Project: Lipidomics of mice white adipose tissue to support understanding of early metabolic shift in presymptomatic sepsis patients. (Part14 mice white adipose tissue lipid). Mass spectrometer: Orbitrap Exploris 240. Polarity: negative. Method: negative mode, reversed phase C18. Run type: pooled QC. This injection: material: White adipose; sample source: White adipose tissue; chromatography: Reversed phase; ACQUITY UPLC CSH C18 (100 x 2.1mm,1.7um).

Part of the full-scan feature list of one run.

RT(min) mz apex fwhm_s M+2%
4.26 799.141 4.5e6 5 52
4.37 916.007 5.2e6 8 49
4.37 914.009 4.5e6 7 -
4.37 905.113 4.2e6 7 59
4.37 924.037 3.2e6 7 89
4.41 743.139 1.2e8 6 59
4.41 803.105 8.3e6 5 64
4.41 789.144 4.2e6 7 59
4.42 671.099 4.9e7 9 47
4.42 831.113 4.6e6 11 66
4.42 875.142 3.2e6 11 55
4.43 850.037 6.9e6 11 99
4.43 860.066 4.5e6 10 60
4.44 784.050 3.3e6 5 40
4.45 1099.200 4.7e6 3 38
4.45 1187.250 3.9e6 4 -
4.45 1097.201 3.7e6 4 -
4.46 755.096 9.1e6 6 44
4.46 774.021 5.6e6 7 77
4.47 763.992 6.1e6 7 105
4.70 892.084 5.5e6 5 98
4.71 902.114 3.5e6 3 -
4.72 731.066 4.1e6 5 54
4.75 829.193 7.3e6 6 53
4.75 882.055 5.5e6 15 -
4.76 803.197 4.4e8 5 60
4.76 239.060 3.8e8 5 -
4.76 223.028 1.5e8 5 -
4.76 313.078 6.3e7 6 15
4.76 240.059 5.3e7 5 7
4.76 241.056 4.2e7 5 -
4.76 387.097 3.8e7 5 19
4.76 224.027 1.8e7 6 6
4.76 793.168 1.5e7 7 81
4.76 225.025 1.4e7 6 -
4.76 202.079 1.1e7 5 -
4.76 297.047 6.5e6 6 18
4.76 203.087 3.5e6 6 -
4.76 876.158 3.4e6 13 -
4.79 884.053 6.5e6 21 -
4.82 873.159 1.1e7 13 62
4.86 883.056 3.6e6 22 -
4.92 789.144 1.2e8 5 60
4.92 671.099 8.0e7 5 48
4.92 743.139 7.5e7 5 58
4.92 779.116 3.5e6 6 78
4.93 905.113 6.9e6 7 57
4.93 916.006 5.9e6 6 43
4.93 914.009 4.8e6 6 -
4.93 924.037 4.4e6 6 78
5.15 563.130 1.2e7 5 33
5.16 695.130 6.7e6 7 38
5.16 714.054 6.3e6 8 73
5.16 724.083 4.7e6 7 36
5.16 704.026 3.5e6 8 104
5.17 789.144 1.2e7 5 59
5.17 671.099 5.6e6 5 46
5.28 202.079 5.1e6 6 -
5.29 789.144 9.5e6 6 59
5.30 743.140 3.6e8 5 58
5.30 779.115 1.7e7 7 82
5.30 878.032 1.5e7 8 97
5.30 870.001 1.5e7 7 51
5.30 868.004 1.3e7 7 -
5.30 806.134 1.2e7 7 55
5.30 857.131 1.1e7 8 -
5.30 859.111 8.9e6 7 61
5.30 888.061 5.7e6 8 56
5.42 893.155 2.7e7 5 75
5.42 803.106 7.3e6 5 63
5.42 824.068 5.3e6 8 -
5.42 832.099 4.6e6 8 -
5.43 813.174 7.4e6 7 48
5.43 223.028 3.1e6 6 -
5.45 822.070 5.3e6 8 -
5.45 834.097 3.7e6 8 27
5.50 857.518 4.1e6 6 15
5.54 888.061 6.6e6 7 58
5.54 789.144 3.3e6 6 60
5.55 743.139 8.1e7 5 56
5.55 878.032 1.5e7 6 90
5.55 859.105 9.7e6 6 62
5.55 870.001 9.6e6 6 50
5.55 868.004 8.4e6 6 -
5.55 779.115 6.1e6 5 82
5.55 857.132 5.3e6 7 -
5.55 806.136 4.0e6 7 59
5.66 1030.047 5.0e6 6 45
5.66 1028.049 4.5e6 7 -
5.67 893.155 1.7e7 7 78
5.67 1009.130 3.4e6 7 64
5.73 789.144 3.5e6 5 59
5.74 829.115 3.9e6 7 48
5.75 863.163 3.9e6 6 65
5.82 1028.049 8.0e6 7 104
5.83 893.156 3.1e7 7 75
5.83 803.105 1.1e7 8 62
5.83 1020.018 5.7e6 7 59
5.83 1009.128 5.0e6 7 68
5.83 1018.020 4.1e6 7 -
5.83 1007.148 3.6e6 7 -
5.83 1038.078 3.5e6 7 74
5.87 769.148 3.9e6 5 46
5.87 778.044 3.4e6 5 104
5.96 743.139 6.0e7 6 58
5.96 789.144 5.9e7 6 59
5.96 870.001 1.5e7 7 52
5.96 878.032 1.3e7 7 88
5.96 868.003 1.3e7 7 -
5.96 779.116 1.1e7 6 99
5.96 857.132 1.0e7 7 -
5.96 859.111 8.8e6 7 66
5.96 806.136 4.8e6 7 64
5.96 888.061 4.1e6 7 59
5.96 1487.286 3.4e6 5 -
6.04 856.040 3.7e6 3 47
6.04 854.042 3.3e6 3 -
6.05 845.146 3.6e6 4 48
6.05 864.070 3.3e6 3 90
6.06 797.165 5.8e6 4 50
6.06 719.149 3.2e6 5 76
6.09 729.178 2.9e8 5 52
6.09 521.082 4.8e7 5 29
6.09 611.133 3.2e7 5 40
6.09 593.122 1.0e7 5 45
6.12 202.079 1.0e7 8 -
6.14 313.078 1.3e8 7 13
6.14 240.059 3.9e7 7 5
6.14 894.206 3.7e6 8 75
6.14 203.087 3.3e6 8 -
6.15 877.215 4.4e8 7 70
6.15 239.060 2.9e8 7 -
6.15 223.028 1.2e8 7 -
6.15 241.056 2.9e7 6 -
6.15 224.027 1.6e7 7 7
6.15 297.047 1.2e7 7 -
6.15 225.025 1.2e7 7 -
6.15 387.097 1.1e7 7 18
6.15 903.211 5.6e6 7 73
6.16 867.187 1.4e7 8 94
6.16 939.160 7.9e6 7 66
6.17 803.104 4.5e6 5 56
6.17 953.121 3.5e6 14 86
6.18 893.155 1.6e7 6 67
6.18 958.072 6.1e6 15 58
6.18 956.072 5.1e6 15 -
6.19 947.177 9.3e6 12 86
6.21 718.481 3.9e6 7 14
6.22 968.101 3.7e6 17 44
6.25 966.104 4.1e6 25 -
6.28 746.167 6.8e6 9 -
6.29 729.178 4.1e8 7 54
6.29 593.122 1.9e8 7 40
6.29 683.172 8.0e7 7 51
6.29 719.149 2.1e7 8 82
6.29 521.082 1.6e7 7 27
6.29 611.132 1.0e7 6 43
6.31 818.066 7.6e6 8 82
6.32 810.034 6.0e6 7 48
6.32 799.142 6.0e6 8 61
6.32 808.036 5.1e6 8 -
6.32 748.166 3.6e6 9 21
6.32 828.094 3.3e6 8 51
6.33 797.165 1.1e7 10 -
6.34 817.157 1.1e7 6 65
6.34 727.108 6.1e6 6 73
6.34 826.559 3.2e6 8 16
6.47 863.163 3.1e6 6 64
6.48 820.064 1.9e7 8 -
6.48 830.093 7.2e6 11 -
6.50 810.035 1.1e7 8 48
6.50 808.037 9.7e6 8 -
6.50 822.062 5.7e6 8 18
6.51 818.066 2.1e7 8 -
6.51 719.149 1.6e7 10 83
6.51 831.092 3.4e6 11 -
6.52 799.138 1.8e7 9 49
6.52 746.168 7.8e6 10 53
6.52 797.165 7.4e6 13 -
6.53 593.122 1.1e9 7 43
6.53 683.172 1.8e8 7 49
6.53 639.128 3.5e7 8 44
6.53 821.064 1.0e7 8 -
6.53 521.082 9.1e6 6 32
6.55 828.094 1.4e7 11 -
6.55 202.079 1.3e7 7 -
6.55 203.087 5.2e6 6 -
6.56 595.183 3.1e6 6 -
6.57 593.171 9.3e6 6 -
6.57 594.185 4.7e6 8 -
6.57 593.203 3.5e6 7 -
6.61 893.155 1.3e7 21 80
6.61 803.104 4.0e6 21 -
6.62 546.189 6.4e6 5 98
6.65 206.973 4.3e6 14 -
6.71 694.481 3.5e6 7 12
6.73 939.161 8.6e6 7 78
6.73 747.565 8.5e6 8 12
6.75 817.158 5.5e6 7 64
6.80 850.560 5.3e6 8 20
6.82 1007.148 3.4e6 13 -
6.83 804.106 3.2e6 21 -
6.87 1028.050 3.2e6 9 102
7.15 776.544 1.2e7 8 13
7.15 906.118 5.6e6 10 82
7.15 898.087 4.9e6 10 48
7.15 896.089 4.2e6 10 -
7.15 916.146 3.8e6 8 50
7.16 887.193 9.4e6 9 56
7.19 893.155 3.3e6 14 -
7.22 885.549 7.5e6 7 17
7.30 826.560 1.4e7 8 15
7.30 762.507 3.4e6 8 16
7.34 206.973 3.8e6 13 -
7.48 932.105 2.1e7 10 67
7.48 922.077 1.5e7 8 99
7.48 947.181 9.9e6 11 -
7.49 869.165 1.3e7 10 104
7.49 903.153 1.1e7 8 69
7.49 896.186 6.3e6 8 72
7.49 202.079 3.7e6 12 -
7.52 743.139 2.2e8 8 57
7.52 833.189 1.9e7 8 66
7.52 789.144 1.3e7 8 59
7.52 948.182 7.8e6 11 -
7.52 815.178 5.8e6 8 -
7.52 852.575 3.6e6 11 15
7.55 817.156 7.0e6 9 76
7.55 727.108 4.3e6 8 -
7.58 803.196 8.4e6 8 62
7.60 802.560 2.5e7 10 13
7.64 595.101 1.9e7 7 41
7.64 713.146 5.3e6 7 48
7.65 667.141 7.4e7 7 50
7.65 873.159 9.9e6 15 62
7.65 793.168 5.1e6 8 95
7.66 902.113 1.8e7 8 64
7.66 892.084 1.6e7 8 88
7.67 884.053 4.9e6 7 51
7.67 882.055 4.2e6 7 -
7.81 843.167 3.8e6 8 56
7.83 828.576 8.3e6 11 15
7.83 833.189 5.7e6 7 68
7.83 893.155 5.1e6 16 75
7.83 521.082 3.1e6 7 35
7.84 743.139 1.8e7 7 59
7.84 947.181 4.2e6 9 68
7.84 871.164 4.2e6 8 -
7.84 879.194 4.1e6 9 69
7.84 567.088 3.9e6 7 32
7.84 869.165 3.7e6 8 -
7.86 738.508 4.3e6 9 14
7.92 1042.120 5.3e6 7 40
7.92 1040.122 4.7e6 7 -
7.93 1050.151 3.2e6 17 76
7.93 1034.090 3.0e6 14 -
7.97 1032.091 4.9e6 14 -
7.98 1031.093 3.3e6 12 -
8.00 297.047 1.6e7 8 -
8.00 953.129 5.3e6 8 66
8.01 1023.196 7.1e6 14 -
8.03 951.234 3.8e8 8 81
8.03 313.078 1.5e8 8 14
8.03 239.060 9.8e7 8 -
8.03 223.028 5.3e7 8 -
8.03 387.097 1.7e7 8 18
8.03 240.059 1.3e7 7 -
8.03 941.206 1.2e7 10 109
8.03 241.056 9.3e6 8 -
8.03 224.027 6.9e6 8 11
8.03 225.025 6.1e6 8 -
8.03 968.224 5.2e6 10 76
8.03 298.047 3.1e6 8 -
8.03 669.119 3.0e6 7 -
8.04 802.560 7.4e6 10 18
8.04 1024.196 4.2e6 14 27
8.04 1033.091 3.7e6 15 -
8.05 461.116 1.0e7 8 27
8.05 202.079 7.0e6 15 -
8.05 977.230 4.8e6 8 69
8.05 507.121 4.3e6 7 21
8.06 1021.196 1.0e7 14 -
8.06 1030.093 4.1e6 12 -
8.07 764.523 4.0e6 10 17
8.11 833.189 3.7e7 10 68
8.11 797.603 6.6e6 10 14
8.12 743.139 3.6e8 9 58
8.12 789.144 2.7e7 8 58
8.12 815.178 1.0e7 9 65
8.16 870.166 1.0e7 10 -
8.17 871.163 1.2e7 10 42
8.17 947.181 1.1e7 12 69
8.17 896.186 4.8e6 10 65
8.18 903.152 6.1e6 8 68
8.19 869.165 1.2e7 10 -
8.19 932.105 1.1e7 8 68
8.19 922.077 8.9e6 7 90
8.19 714.508 4.9e6 9 12
8.21 567.088 9.8e6 8 32
8.21 521.083 5.9e6 8 32
8.27 746.512 1.1e7 8 13
8.28 667.141 9.6e6 8 46
8.35 893.155 7.2e6 11 78
8.44 740.523 5.4e6 9 13
8.94 722.513 1.5e7 10 11
8.94 1085.128 8.2e6 10 106
9.03 1006.124 6.3e6 8 75
9.03 996.094 3.1e6 7 108
9.04 817.158 1.7e7 10 67
9.04 727.107 7.3e6 10 56
9.04 907.207 4.5e6 9 77
9.04 1021.200 4.1e6 10 80
9.11 778.560 6.1e6 10 13
9.36 206.973 4.1e6 26 -
9.41 1085.128 5.2e6 10 106
9.44 872.563 3.2e6 13 15
9.45 804.576 4.8e7 11 14
9.45 1088.127 3.5e6 10 31
9.49 990.165 3.1e6 11 64
9.50 727.107 1.3e7 11 59
9.51 817.157 3.2e7 10 69
9.51 907.207 1.2e7 9 77
9.51 961.212 6.9e6 11 61
9.51 1023.199 3.1e6 12 -
9.53 980.134 3.5e6 13 98
9.54 1006.124 4.1e6 12 76
9.57 1021.200 3.8e6 13 -
9.63 582.510 5.0e6 8 10
9.70 854.591 9.5e6 12 16
9.70 790.539 4.1e6 10 16
9.73 1085.128 3.2e6 10 99
9.74 830.591 5.5e6 15 14
9.82 803.105 1.5e7 10 63
10.07 743.139 3.6e6 9 50
10.12 830.591 2.3e7 11 15
10.13 893.155 1.3e7 12 79
10.13 875.145 9.7e6 10 71
10.13 803.105 4.1e6 11 68
10.14 965.195 2.4e7 10 87
10.18 716.523 5.0e6 11 13
10.25 1025.162 2.3e7 10 96
10.35 1116.139 5.7e6 31 -
10.35 1114.141 4.8e6 31 -
10.36 1085.128 3.7e6 10 -
10.39 1086.129 3.6e6 10 -
10.40 727.107 3.0e6 10 52
10.41 817.157 1.0e7 9 66
10.41 907.207 6.9e6 9 75
10.42 743.139 2.3e7 10 56
10.45 240.059 7.7e6 10 -
10.46 313.078 6.1e7 11 14
10.46 223.028 4.2e7 10 -
10.46 387.097 1.7e7 10 -
10.46 766.539 1.6e7 10 16
10.46 1017.223 1.2e7 14 47
10.46 1015.224 1.0e7 13 -
10.46 224.027 5.8e6 10 7
10.46 1042.242 4.8e6 15 94
10.46 225.025 4.4e6 10 -
10.46 1098.215 3.8e6 25 -
10.47 1025.253 2.6e8 10 88
10.47 1051.249 3.4e6 12 95
10.48 239.060 5.4e7 10 -
10.48 297.047 7.9e6 10 -
10.48 241.056 5.5e6 10 -
10.48 202.079 5.2e6 11 -
10.49 389.093 4.0e6 10 -
10.49 742.539 3.6e6 12 -
10.52 1095.216 7.0e6 23 -
10.55 595.101 4.0e6 9 -
10.56 1096.217 6.5e6 25 -
10.61 1104.111 4.1e6 28 -
10.62 1117.139 4.0e6 31 -
10.64 1106.110 5.9e6 28 62
10.66 965.195 4.0e6 14 79
10.66 893.155 4.0e6 13 77
10.90 742.539 6.1e6 12 12
10.95 1071.167 3.6e6 10 97
11.15 1025.162 6.1e6 26 94
11.39 743.139 5.7e6 10 58
11.39 988.046 3.6e6 12 55
11.67 700.528 3.8e6 13 12
11.78 1026.162 3.5e6 20 59
11.88 750.544 4.2e6 13 12
12.08 1011.200 7.0e6 11 87
12.18 1025.162 3.9e6 13 96
12.51 1056.154 4.1e6 15 41
12.51 1054.155 3.9e6 16 -
12.53 832.607 6.1e6 14 14
12.53 1025.162 4.8e6 11 92
12.54 1035.230 5.2e6 14 76
12.58 1046.124 5.2e6 16 54
12.58 1044.126 3.8e6 16 -
12.58 1055.156 3.4e6 15 -
12.73 1003.170 4.8e6 11 48
12.73 1001.172 4.0e6 11 -
12.74 1011.200 1.7e7 11 87
12.74 965.195 1.3e7 12 84
12.74 1102.087 5.1e6 12 -
12.74 1101.089 4.1e6 13 -
